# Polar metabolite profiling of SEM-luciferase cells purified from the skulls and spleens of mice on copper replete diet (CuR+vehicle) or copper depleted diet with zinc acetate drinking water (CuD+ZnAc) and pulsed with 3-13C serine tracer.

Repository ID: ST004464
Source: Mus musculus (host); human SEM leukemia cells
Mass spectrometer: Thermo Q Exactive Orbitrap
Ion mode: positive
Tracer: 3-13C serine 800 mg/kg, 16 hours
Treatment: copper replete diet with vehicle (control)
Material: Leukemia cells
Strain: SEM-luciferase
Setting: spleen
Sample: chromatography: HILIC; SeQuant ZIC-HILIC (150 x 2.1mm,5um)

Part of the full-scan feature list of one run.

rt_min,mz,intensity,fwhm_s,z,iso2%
6.13,184.060,1.9e5,14,-,-
6.13,501.360,1.7e5,7,-,-
6.13,116.074,1.6e5,17,-,-
6.13,217.115,1.4e5,10,-,-
6.13,189.086,1.3e5,13,-,-
6.13,117.067,1.2e5,15,-,-
6.15,814.431,3.7e5,27,1,-
6.15,382.115,2.9e5,23,-,-
6.15,363.075,2.4e5,13,-,-
6.15,778.486,2.1e5,13,-,-
6.15,542.926,2.0e5,12,-,-
6.15,673.003,1.7e5,7,-,-
6.15,357.065,1.7e5,13,-,-
6.15,214.226,1.5e5,38,-,-
6.15,163.132,1.4e5,76,-,-
6.15,612.966,1.3e5,10,-,-
6.15,312.264,1.2e5,27,-,-
6.15,571.427,9.5e4,15,-,-
6.17,234.093,5.1e5,49,-,-
6.17,442.074,3.5e5,15,-,-
6.17,789.588,3.0e5,60,-,-
6.17,189.123,2.6e5,13,-,-
6.17,478.146,2.3e5,8,-,-
6.17,229.150,2.2e5,22,-,-
6.17,442.338,2.1e5,109,-,-
6.17,324.203,1.7e5,44,-,-
6.17,773.323,1.7e5,12,-,-
6.17,424.067,1.6e5,13,-,-
6.17,167.033,1.5e5,17,-,-
6.17,382.323,1.5e5,117,-,-
6.17,288.067,1.4e5,22,-,-
6.17,447.029,1.2e5,10,-,-
6.17,441.078,1.1e5,12,-,-
6.17,813.653,1.1e5,7,-,-
6.19,263.080,4.5e5,23,-,-
6.19,810.569,4.2e5,68,-,-
6.19,183.028,4.1e5,17,-,-
6.19,210.195,2.4e5,129,-,-
6.19,294.106,1.8e5,79,-,-
6.19,157.133,1.8e5,76,-,-
